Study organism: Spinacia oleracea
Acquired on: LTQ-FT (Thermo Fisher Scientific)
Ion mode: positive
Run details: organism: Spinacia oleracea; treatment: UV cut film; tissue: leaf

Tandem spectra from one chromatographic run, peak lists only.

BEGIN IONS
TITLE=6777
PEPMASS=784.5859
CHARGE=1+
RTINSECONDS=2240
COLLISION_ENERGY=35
502.4995 999
504.3566 989
520.3636 941
521.9224 153
522.5241 216
556.4161 537
557.4572 327
594.6860 600
601.5485 420
607.6154 318
609.2017 163
643.5914 483
672.2790 226
686.7910 194
713.5889 225
724.7076 483
738.3079 739
761.7186 245
END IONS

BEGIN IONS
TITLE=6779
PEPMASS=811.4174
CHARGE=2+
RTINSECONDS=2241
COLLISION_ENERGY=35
666.0537 218
666.9959 49
680.0331 695
680.9636 103
722.6197 179
728.0267 46
736.5583 999
737.4250 161
787.7754 86
788.5032 86
793.0637 83
794.0308 43
1065.4528 113
1066.4457 54
1164.4939 208
1165.4739 134
1221.4465 112
1222.4241 89
END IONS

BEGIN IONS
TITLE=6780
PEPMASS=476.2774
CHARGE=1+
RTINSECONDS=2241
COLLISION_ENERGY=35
335.2369 999
END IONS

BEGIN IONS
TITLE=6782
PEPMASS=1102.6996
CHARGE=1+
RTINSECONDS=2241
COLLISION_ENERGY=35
339.1981 65
485.3441 231
486.2483 159
487.2242 69
504.1895 50
607.2885 109
608.2283 80
647.2054 268
648.3094 265
665.1914 999
666.2396 846
892.3615 97
893.3967 60
989.3325 67
1043.5046 97
1044.4901 199
1083.4221 118
1084.4442 355
END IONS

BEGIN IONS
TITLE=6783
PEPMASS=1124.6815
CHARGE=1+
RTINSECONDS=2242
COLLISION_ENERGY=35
994.5469 51
995.5581 80
1038.5935 76
1065.5391 581
1066.5382 999
1067.5417 55
1105.5258 129
1106.5457 260
END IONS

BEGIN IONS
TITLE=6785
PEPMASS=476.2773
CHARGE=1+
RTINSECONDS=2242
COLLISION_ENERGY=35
335.2177 999
END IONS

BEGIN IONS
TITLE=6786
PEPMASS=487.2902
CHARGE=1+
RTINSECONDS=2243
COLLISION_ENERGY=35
228.9749 58
233.2249 113
313.1602 65
325.2099 305
335.1596 52
343.1407 423
359.0874 159
367.0437 64
375.2607 115
377.1978 220
391.3656 143
395.3112 107
409.2834 250
431.2087 85
433.2139 185
446.8845 72
451.1870 162
469.1420 999
END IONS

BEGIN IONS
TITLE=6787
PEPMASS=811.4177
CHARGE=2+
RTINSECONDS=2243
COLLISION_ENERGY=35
666.0981 251
680.0260 650
680.9691 146
722.6620 203
727.6769 46
736.5488 999
737.3759 212
788.1494 142
793.0415 69
994.3677 60
1065.3715 96
1066.3345 57
1164.4673 181
1165.4877 153
1221.4257 96
1222.4711 76
END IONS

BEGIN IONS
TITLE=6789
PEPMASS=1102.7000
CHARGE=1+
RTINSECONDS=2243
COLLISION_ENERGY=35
339.2284 76
485.2607 210
486.2429 251
607.3219 126
608.3649 96
647.2495 288
648.3563 271
665.2574 999
666.2238 816
891.4470 65
892.4495 100
893.2703 79
971.5062 68
989.3230 69
1043.4764 143
1044.4672 262
1083.6539 124
1084.5543 287
END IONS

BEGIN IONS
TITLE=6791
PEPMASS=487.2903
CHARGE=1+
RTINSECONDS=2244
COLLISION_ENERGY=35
309.2135 59
323.0479 86
325.2895 789
343.0688 522
359.1390 63
365.2794 76
367.2318 70
373.1596 104
375.1862 170
377.3375 186
391.2769 327
395.3024 88
409.1653 241
415.0239 118
431.3305 205
433.4136 370
451.2999 284
469.2459 999
END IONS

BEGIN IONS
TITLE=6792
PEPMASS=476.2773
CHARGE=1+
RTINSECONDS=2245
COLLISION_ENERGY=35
335.2281 999
END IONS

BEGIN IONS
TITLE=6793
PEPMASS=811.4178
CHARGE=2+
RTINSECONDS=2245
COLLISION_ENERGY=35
666.0726 244
680.0492 760
680.9634 112
722.3002 105
723.0320 125
727.6024 59
736.5588 999
737.3580 180
787.7601 80
788.4794 147
793.1225 64
793.9074 51
1065.4072 117
1066.3489 72
1164.4865 196
1165.4580 155
1221.4514 109
1222.5208 92
END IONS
